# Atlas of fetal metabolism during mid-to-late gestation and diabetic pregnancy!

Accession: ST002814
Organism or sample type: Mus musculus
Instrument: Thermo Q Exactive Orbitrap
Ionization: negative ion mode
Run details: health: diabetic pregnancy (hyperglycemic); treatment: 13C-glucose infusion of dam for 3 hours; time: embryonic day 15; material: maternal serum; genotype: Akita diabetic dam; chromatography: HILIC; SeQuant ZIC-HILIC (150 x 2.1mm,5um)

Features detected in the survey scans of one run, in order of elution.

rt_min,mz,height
4.32,94.037,1.2e5
4.32,192.996,8.5e4
4.32,89.047,8.2e4
4.32,308.072,7.9e4
4.32,192.066,7.6e4
4.32,193.060,7.0e4
4.32,199.036,6.9e4
4.32,232.086,6.3e4
4.32,366.961,5.7e4
4.32,381.201,4.4e4
4.32,271.973,3.1e4
4.32,165.030,3.0e4
4.32,265.118,3.0e4
4.32,183.101,2.8e4
4.32,231.067,2.7e4
4.32,290.990,2.7e4
4.32,191.069,2.4e4
4.32,233.101,2.2e4
4.37,235.081,3.4e5
4.37,71.012,2.0e5
4.37,92.056,2.0e5
4.37,250.038,1.8e5
4.37,287.988,1.6e5
4.37,167.056,1.6e5
4.37,188.059,1.5e5
4.37,110.034,8.4e4
4.37,172.060,7.1e4
4.37,291.995,6.6e4
4.37,238.107,6.1e4
4.37,211.007,5.7e4
4.37,154.049,3.8e4
4.37,229.082,3.8e4
4.37,187.012,2.6e4
4.37,137.985,2.6e4
4.37,415.181,2.5e4
4.37,238.042,2.2e4
4.43,130.101,1.9e5
4.43,130.080,1.6e5
4.43,130.092,1.1e5
4.43,162.021,9.4e4
4.43,243.122,9.1e4
4.43,192.032,8.6e4
4.43,269.978,8.5e4
4.43,289.984,5.8e4
4.43,142.085,5.5e4
4.43,181.016,5.5e4
4.43,154.946,5.5e4
4.43,376.170,4.8e4
4.43,222.014,4.7e4
4.43,89.038,4.6e4
4.43,281.053,4.4e4
4.43,290.981,4.1e4
4.43,117.035,3.5e4
4.43,238.091,3.3e4
4.43,182.946,3.2e4
4.43,253.118,2.9e4
4.48,172.956,3.5e5
4.48,226.082,2.9e5
4.48,130.069,2.5e5
4.48,170.995,2.2e5
4.48,304.051,1.4e5
4.48,230.113,1.2e5
4.48,181.025,1.2e5
4.48,219.076,8.5e4
4.48,130.075,7.9e4
4.48,174.076,6.2e4
4.48,193.070,5.9e4
4.48,343.062,5.9e4
4.48,130.094,5.2e4
4.48,268.945,5.0e4
4.48,164.034,4.7e4
4.48,208.933,4.4e4
4.48,223.038,4.2e4
4.48,78.994,4.2e4
4.48,220.063,4.2e4
4.48,122.071,3.9e4
4.48,282.097,3.6e4
4.48,164.953,2.6e4
4.48,167.064,2.3e4
4.48,132.028,2.0e4
4.54,130.046,2.2e5
4.54,130.081,1.5e5
4.54,207.076,1.4e5
4.54,270.101,1.0e5
4.54,159.028,9.7e4
4.54,348.089,8.8e4
4.54,131.083,8.6e4
4.54,74.023,7.4e4
4.54,144.974,7.0e4
4.54,92.036,6.9e4
4.54,226.074,6.6e4
4.54,151.005,6.6e4
4.54,170.078,6.3e4
4.54,242.102,6.1e4
4.54,130.096,5.4e4
4.54,118.049,5.2e4
4.54,194.044,4.7e4
4.54,173.956,4.0e4
4.54,205.090,3.7e4
4.54,235.038,3.3e4
4.54,232.923,3.2e4
4.54,144.044,3.2e4
4.54,214.069,3.1e4
4.54,184.989,3.0e4
4.54,127.038,2.9e4
4.54,185.055,2.7e4
4.54,158.044,2.6e4
4.54,215.065,2.5e4
4.54,227.091,2.5e4
4.54,347.110,2.3e4
4.54,257.923,2.2e4
4.59,160.096,1.9e5
4.59,116.070,1.8e5
4.59,197.020,1.1e5
4.59,336.071,1.1e5
4.59,301.999,9.2e4
4.59,200.103,5.7e4
4.59,169.016,5.0e4
4.59,166.060,4.9e4
4.59,213.112,4.4e4
4.59,237.097,4.1e4
4.59,154.060,4.0e4
4.59,217.051,3.9e4
4.59,220.091,3.8e4
4.59,161.007,3.5e4
4.59,142.994,3.3e4
4.59,175.017,2.9e4
4.59,286.090,2.2e4
4.59,339.121,2.1e4
4.59,158.125,2.1e4
4.64,217.081,3.0e5
4.64,130.069,2.6e5
4.64,130.125,2.0e5
4.64,149.044,1.9e5
4.64,264.108,1.8e5
4.64,158.117,1.8e5
4.64,130.091,1.5e5
4.64,130.090,1.2e5
4.64,316.115,1.1e5
4.64,184.096,4.3e4
4.64,150.016,3.6e4
4.64,231.097,3.1e4
4.64,128.018,2.8e4
4.64,113.059,2.2e4
4.64,141.018,2.2e4
4.70,188.091,1.9e5
4.70,130.106,5.9e4
4.70,220.118,3.5e4
4.70,103.025,3.3e4
4.70,96.007,2.8e4
4.75,130.126,1.2e5
4.75,280.077,7.4e4
4.75,181.035,6.7e4
4.75,355.134,6.0e4
4.75,259.067,5.8e4
4.75,184.987,3.8e4
4.75,293.109,3.7e4
4.75,213.011,3.3e4
4.75,313.105,3.1e4
4.75,191.101,2.7e4
4.75,210.073,2.6e4
4.75,210.079,1.7e4
4.80,373.090,2.5e5
4.80,284.143,1.7e5
4.80,347.138,1.1e5
4.80,300.119,7.8e4
4.80,176.055,5.2e4
4.80,236.051,4.3e4
4.80,379.110,4.1e4
4.80,242.050,4.1e4
4.80,251.031,4.1e4
4.80,179.066,4.0e4
4.80,123.987,3.7e4
4.80,306.056,3.7e4
4.80,344.128,3.5e4
4.80,298.076,3.3e4
4.80,101.979,3.1e4
4.80,130.097,3.0e4
4.80,244.031,2.5e4
4.80,339.925,2.5e4
4.80,281.098,2.4e4
4.80,209.053,2.2e4
4.80,376.100,1.9e4
4.80,283.140,1.9e4
4.80,363.100,1.8e4
4.80,300.105,1.8e4
4.80,184.968,1.7e4
4.80,382.096,1.6e4
4.86,273.075,1.7e5
4.86,201.112,8.9e4
4.86,233.020,4.4e4
4.86,241.107,4.2e4
4.86,225.075,3.1e4
4.86,283.132,2.8e4
4.86,112.022,2.6e4
4.86,248.076,2.5e4
4.86,189.094,2.3e4
4.86,134.081,2.2e4
4.86,489.210,1.9e4
4.86,129.999,1.5e4
4.86,230.985,1.4e4
4.86,168.057,1.4e4
4.91,300.092,1.6e5
4.91,188.035,6.0e4
4.91,281.133,5.9e4
4.91,260.113,3.9e4
4.91,444.196,3.7e4
4.91,236.952,3.6e4
4.91,148.060,3.2e4
4.91,306.112,3.0e4
4.91,272.049,2.8e4
4.91,148.022,2.6e4
4.91,207.024,2.3e4
4.91,232.025,2.1e4
4.91,424.018,1.8e4
4.91,185.153,1.5e4
4.96,235.952,3.2e5
4.96,150.038,1.3e5
4.96,266.062,1.1e5
4.96,209.040,6.2e4
4.96,269.040,4.6e4
4.96,100.039,3.7e4
4.96,406.196,3.4e4
4.96,190.081,3.3e4
4.96,127.050,3.3e4
4.96,131.008,3.1e4
4.96,189.086,2.7e4
4.96,153.029,2.2e4
4.96,229.070,1.6e4
4.96,125.070,1.4e4
5.01,126.018,3.1e5
5.01,320.160,2.1e5
5.01,203.066,1.4e5
5.01,216.097,1.1e5
5.01,218.044,9.1e4
5.01,89.000,9.0e4
5.01,182.954,8.4e4
5.01,288.059,8.3e4
5.01,279.093,4.7e4
5.01,317.099,3.9e4
5.01,313.929,3.9e4
5.01,231.022,3.9e4
5.01,322.007,3.8e4
5.01,137.023,3.5e4
5.01,428.129,3.3e4
5.01,175.023,3.2e4
5.01,148.062,3.0e4
5.01,146.063,2.9e4
5.01,374.113,2.7e4
5.01,237.949,2.6e4
5.01,169.060,2.0e4
5.01,94.976,1.5e4
5.07,225.063,2.9e5
5.07,284.061,2.7e5
5.07,414.168,2.0e5
5.07,429.152,1.4e5
5.07,283.077,9.9e4
5.07,182.898,9.1e4
5.07,377.046,5.5e4
5.07,241.037,4.6e4
5.07,265.056,4.6e4
5.07,203.089,4.6e4
5.07,203.004,4.4e4
5.07,524.249,4.3e4
5.07,308.134,3.9e4
5.07,320.009,3.9e4
5.07,139.005,3.4e4
5.07,184.893,3.2e4
5.07,317.994,3.2e4
5.07,142.064,3.0e4
5.07,495.116,2.7e4
5.07,436.150,2.4e4
5.12,193.034,2.1e5
5.12,145.060,1.4e5
5.12,407.170,9.0e4
5.12,230.102,8.2e4
5.12,395.030,7.1e4
5.12,254.014,6.5e4
5.12,305.069,5.8e4
5.12,116.049,5.1e4
5.12,176.001,5.0e4
5.12,142.990,4.7e4
5.12,204.078,3.7e4
5.12,368.118,3.5e4
5.12,366.102,3.2e4
5.12,447.136,3.1e4
5.12,184.892,2.9e4
5.12,432.152,2.8e4
5.12,134.026,2.7e4
5.12,185.117,2.1e4
5.12,207.049,2.0e4
5.12,264.086,1.9e4
5.17,102.054,2.7e5
5.17,298.955,2.0e5
5.17,227.085,1.9e5
5.17,365.134,1.6e5
5.17,404.121,8.2e4
5.17,313.070,7.5e4
5.17,124.974,6.2e4
5.17,284.014,6.2e4
5.17,203.071,4.3e4
5.17,154.049,3.9e4
5.17,329.064,3.7e4
5.17,443.138,3.6e4
5.17,376.932,3.0e4
5.17,182.011,2.7e4
5.17,182.946,2.5e4
5.17,371.154,2.5e4
5.17,215.066,2.5e4
5.17,279.251,2.1e4
5.17,300.951,2.0e4
5.22,478.167,1.8e5
5.22,425.108,1.6e5
5.22,136.039,1.4e5
5.22,344.073,1.4e5
5.22,387.116,1.2e5
5.22,437.141,7.0e4
5.22,403.110,7.0e4
5.22,336.078,4.9e4
5.22,443.091,4.8e4
5.22,406.089,4.3e4
5.22,125.989,4.3e4
5.22,510.138,3.8e4
5.22,484.187,2.9e4
5.22,348.095,2.6e4
5.22,203.054,2.4e4
5.22,364.096,2.1e4
5.22,636.194,1.9e4
5.27,421.110,4.6e5
5.27,224.075,2.8e5
5.27,249.006,2.2e5
5.27,259.129,2.2e5
5.27,137.034,1.7e5
5.27,389.084,1.3e5
5.27,347.017,1.2e5
5.27,347.064,7.1e4
5.27,293.113,6.5e4
5.27,424.120,6.4e4
5.27,565.178,6.2e4
5.27,346.079,6.0e4
5.27,199.052,5.2e4
5.27,427.129,4.8e4
5.27,459.173,4.5e4
5.27,346.089,4.4e4
5.27,157.060,4.1e4
5.27,379.990,3.7e4
5.27,162.054,3.5e4
5.27,345.105,3.2e4
5.27,315.038,2.8e4
5.27,277.014,2.7e4
5.27,132.101,2.3e4
5.27,381.128,2.1e4
5.27,318.995,2.1e4
5.27,114.956,2.0e4
5.27,182.976,2.0e4
5.27,110.023,1.9e4
5.33,303.010,3.3e5
5.33,199.066,3.2e5
5.33,225.033,1.3e5
5.33,199.048,1.0e5
5.33,337.079,9.2e4
5.33,406.070,8.6e4
5.33,199.076,7.0e4
5.33,393.079,6.9e4
5.33,121.049,6.9e4
5.33,125.005,5.8e4
5.33,547.061,4.9e4
5.33,93.016,4.5e4
5.33,403.012,4.5e4
5.33,224.036,3.5e4
5.33,182.973,3.4e4
5.33,511.040,3.2e4
5.33,158.044,3.0e4
5.33,203.029,2.7e4
5.33,447.089,1.9e4
5.33,152.070,1.9e4
5.33,210.079,1.6e4
5.38,407.066,3.1e5
5.38,621.107,2.1e5
5.38,187.060,1.6e5
5.38,477.058,1.1e5
5.38,80.973,1.1e5
5.38,503.054,1.1e5
5.38,610.167,9.8e4
5.38,161.007,7.2e4
5.38,437.036,6.4e4
5.38,399.289,5.0e4
5.38,167.033,4.7e4
5.38,298.962,4.1e4
5.38,398.866,3.9e4
5.38,581.031,3.3e4
5.38,202.118,3.1e4
5.38,607.111,2.7e4
5.38,569.161,2.6e4
5.38,603.013,2.3e4
5.38,425.077,2.2e4
5.38,99.771,2.1e4
5.38,637.080,2.1e4
5.43,410.124,3.7e5
5.43,163.060,3.3e5
